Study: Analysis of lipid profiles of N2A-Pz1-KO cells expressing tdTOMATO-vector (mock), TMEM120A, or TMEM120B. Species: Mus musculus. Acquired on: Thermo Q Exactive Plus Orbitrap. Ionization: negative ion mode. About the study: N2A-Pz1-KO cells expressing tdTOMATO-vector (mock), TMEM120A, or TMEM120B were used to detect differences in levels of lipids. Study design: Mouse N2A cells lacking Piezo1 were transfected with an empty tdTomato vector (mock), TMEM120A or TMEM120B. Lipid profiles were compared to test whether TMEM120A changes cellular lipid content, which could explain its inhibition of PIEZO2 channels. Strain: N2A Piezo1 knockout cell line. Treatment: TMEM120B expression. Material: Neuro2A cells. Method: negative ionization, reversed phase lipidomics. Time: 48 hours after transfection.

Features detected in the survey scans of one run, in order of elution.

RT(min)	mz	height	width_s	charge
18.98	366.2705	1.3e5	329	-
18.98	286.0390	1.3e5	8	-
19.03	324.1790	4.1e4	16	-
19.04	286.0390	1.3e5	6	-
19.15	286.0390	1.3e5	4	-
19.15	239.1289	7.7e4	15	-
19.17	286.0390	1.3e5	10	-
19.24	422.2134	4.2e4	62	-
19.26	239.0956	5.2e4	9	-
19.34	318.9496	4.7e4	115	-
19.38	239.0956	5.6e4	8	-
19.41	396.1461	5.5e4	268	-
19.42	432.0289	5.6e4	69	-
19.44	286.0390	1.4e5	22	-
19.47	239.1290	7.7e4	14	-
19.52	239.0955	4.7e4	4	-
19.56	623.9536	5.1e4	176	-
19.57	263.9656	4.7e4	187	-
19.65	421.2030	7.3e4	270	-
19.66	342.0914	7.0e4	392	-
19.73	286.0390	1.3e5	9	-
19.74	239.0956	5.3e4	16	-
19.84	239.1290	6.7e4	12	-
19.84	239.0955	4.7e4	2	-
19.84	487.0128	4.2e4	37	-
19.86	217.0030	1.3e5	268	-
19.86	239.0954	4.9e4	2	-
19.87	509.9746	5.2e4	145	-
19.89	348.0545	6.4e4	242	-
19.98	239.1289	7.3e4	5	-
19.98	239.0956	5.5e4	28	-
20.13	239.1289	6.2e4	8	-
20.14	286.0390	1.5e5	22	1
20.14	257.2399	9.1e4	31	-
20.26	407.1872	1.0e5	330	-
20.29	286.0390	1.4e5	6	-
20.34	286.0390	1.2e5	4	-
20.37	271.0200	7.0e4	273	-
20.42	286.0390	1.3e5	10	-
20.42	344.9911	6.4e4	225	-
20.46	239.0954	4.3e4	3	-
20.47	260.9911	1.3e5	272	-
20.49	241.2173	1.8e5	70	-
20.50	285.2711	9.8e4	119	-
20.50	239.0954	4.7e4	3	-
20.51	202.0264	1.5e5	100	-
20.52	420.2424	5.2e4	190	-
20.54	239.0956	5.6e4	5	-
20.55	452.0162	1.3e5	221	-
20.58	239.1290	7.6e4	27	-
20.64	405.0099	6.1e4	268	-
20.64	262.9881	5.1e4	236	-
20.65	286.0390	1.5e5	13	-
20.68	257.2398	9.0e4	32	-
20.68	239.1289	6.1e4	5	-
20.68	239.0955	5.8e4	7	-
20.73	239.1288	6.1e4	3	-
20.76	239.0955	6.0e4	7	-
20.78	239.1289	6.6e4	4	-
20.87	239.1289	7.0e4	17	-
20.88	257.2398	8.0e4	5	-
20.94	239.0956	5.5e4	19	-
20.94	286.0390	1.3e5	16	-
20.99	509.2858	6.5e4	149	-
21.02	427.9718	8.3e4	253	-
21.02	426.9944	4.4e4	246	-
21.06	501.2419	6.7e4	229	-
21.07	286.0390	1.3e5	5	1
21.13	345.0440	1.0e5	139	-
21.17	370.0131	1.7e5	267	-
21.17	239.0955	5.7e4	6	-
21.19	448.2737	4.6e4	76	-
21.22	239.1289	6.9e4	6	-
21.22	705.9215	5.0e4	186	-
21.26	347.1508	1.0e5	336	-
21.26	239.1289	6.8e4	6	-
21.28	286.0390	1.4e5	23	1
21.29	450.2448	4.1e4	6	-
21.36	379.1560	5.7e4	267	-
21.37	241.2173	1.6e5	3	-
21.38	347.0511	3.2e5	269	-
21.38	283.9531	5.2e4	50	-
21.42	202.0264	1.8e5	29	-
21.43	241.2174	1.7e5	43	-
21.43	239.1290	6.3e4	8	-
21.47	257.2399	8.0e4	35	-
21.49	342.9941	1.7e5	308	-
21.52	481.2546	7.5e4	241	-
21.53	419.2390	2.1e5	275	-
21.53	219.0065	5.8e4	159	-
21.53	529.2731	5.2e4	158	-
21.54	239.1290	6.5e4	8	-
21.55	429.0546	1.6e5	232	-
21.57	447.2703	1.6e5	254	-
21.59	286.0390	1.4e5	5	-
21.61	393.1716	1.2e5	338	-
21.64	351.2515	4.3e4	73	-
21.65	427.0473	5.3e4	87	-
21.65	563.2578	4.3e4	70	-
21.66	263.0411	1.4e5	164	-
21.66	239.1289	7.5e4	7	-
21.68	288.0100	1.9e5	270	-
21.68	204.0000	5.7e4	96	-
21.69	286.0390	1.4e5	9	-
21.77	239.1290	7.1e4	8	-
21.82	239.0956	5.7e4	35	-
21.84	392.9751	6.0e4	85	-
21.85	534.0189	7.6e4	200	-
21.86	239.0956	5.4e4	15	-
21.88	511.0571	8.8e4	241	-
21.90	217.0030	1.4e5	114	-
21.90	286.0390	1.4e5	18	-
21.90	372.9877	4.4e4	22	-
21.91	239.1289	7.2e4	5	-
21.95	400.9528	4.7e4	251	-
22.01	365.9561	9.6e4	201	-
22.03	424.9973	1.2e5	255	-
22.03	447.9593	7.3e4	24	-
22.04	675.0654	4.3e4	10	-
22.04	509.0502	4.2e4	39	-
22.05	593.0604	4.9e4	45	-
22.06	483.1515	4.6e4	17	-
22.07	497.1671	2.1e5	19	1
22.07	368.0419	1.0e5	224	-
22.07	589.0034	5.2e4	16	-
22.08	338.9371	4.8e4	20	-
22.09	507.0001	8.3e4	145	-
22.09	517.0289	8.8e4	13	1
22.09	616.0226	5.1e4	12	-
22.10	519.1489	1.0e5	19	1
22.10	529.9620	4.2e4	12	-
22.11	225.9946	1.4e5	262	-
22.12	435.0261	1.1e5	14	-
22.12	375.9849	6.7e4	13	-
22.13	539.9907	6.4e4	12	-
22.13	457.9880	5.9e4	13	-
22.15	594.9752	6.8e4	12	-
22.15	266.9629	5.1e4	15	-
22.15	565.1362	4.4e4	12	-
22.15	601.1520	4.3e4	17	-
22.16	401.1299	1.9e5	15	-
22.16	599.0321	9.3e4	11	-
22.16	430.9690	8.6e4	13	-
22.16	348.9659	8.6e4	13	-
22.16	512.9719	7.7e4	12	-
22.16	773.0004	6.8e4	13	1
22.16	676.9802	6.2e4	11	-
22.16	465.0158	4.6e4	11	-
22.16	472.0036	2.3e5	15	-
22.16	353.0230	1.1e5	15	-
22.16	636.0098	1.0e5	13	1
22.16	446.9818	1.0e5	12	-
22.16	528.9844	6.7e4	11	-
22.16	763.0412	5.7e4	12	1
22.17	531.0445	3.1e5	16	1
22.17	307.9975	2.5e5	127	-
22.17	209.0043	2.2e5	6	-
22.17	526.9875	2.1e5	13	-
22.17	608.9907	1.7e5	11	-
22.17	364.9787	1.2e5	16	-
22.17	777.0566	1.2e5	10	-
22.17	681.0370	6.8e4	9	-
22.17	769.0125	6.3e4	9	-
22.17	840.9891	4.4e4	10	-
22.17	621.9944	4.2e4	11	-
22.17	758.9845	4.2e4	11	-
22.18	390.0005	3.1e5	18	-
22.18	440.9979	1.1e5	12	-
22.18	227.0540	9.5e4	17	-
22.18	610.9879	5.3e4	12	-
22.19	695.0525	1.6e5	12	1
22.19	523.0006	1.4e5	10	1
22.19	620.0234	1.1e5	9	1
22.19	687.0084	8.7e4	11	1
22.19	369.9973	8.6e4	54	-
22.19	210.0384	5.6e4	13	-
22.19	825.0156	4.4e4	10	-
22.20	280.9786	3.3e5	25	-
22.20	613.0483	2.4e5	12	1
22.20	554.0069	1.6e5	13	1
22.20	282.9757	1.1e5	21	-
22.20	348.0287	7.0e4	9	-
22.20	718.0141	7.0e4	12	-
22.20	226.0576	4.5e4	14	-
22.21	204.0358	2.3e5	6	-
22.21	690.9959	1.2e5	12	-
22.21	865.0323	1.1e5	9	1
22.21	292.0108	1.1e5	9	1
22.21	784.0316	7.5e4	6	-
22.21	266.0257	6.8e4	11	-
22.21	947.0365	5.8e4	8	-
22.21	859.0610	5.6e4	10	-
22.21	512.0348	5.4e4	7	-
22.21	343.9945	5.2e4	12	-
22.21	289.0493	5.0e4	10	-
22.21	229.0307	4.5e4	10	-
22.21	487.9773	4.1e4	9	-
22.21	778.0600	4.1e4	11	-
22.22	444.9847	2.9e5	14	-
22.22	879.0477	1.7e5	8	-
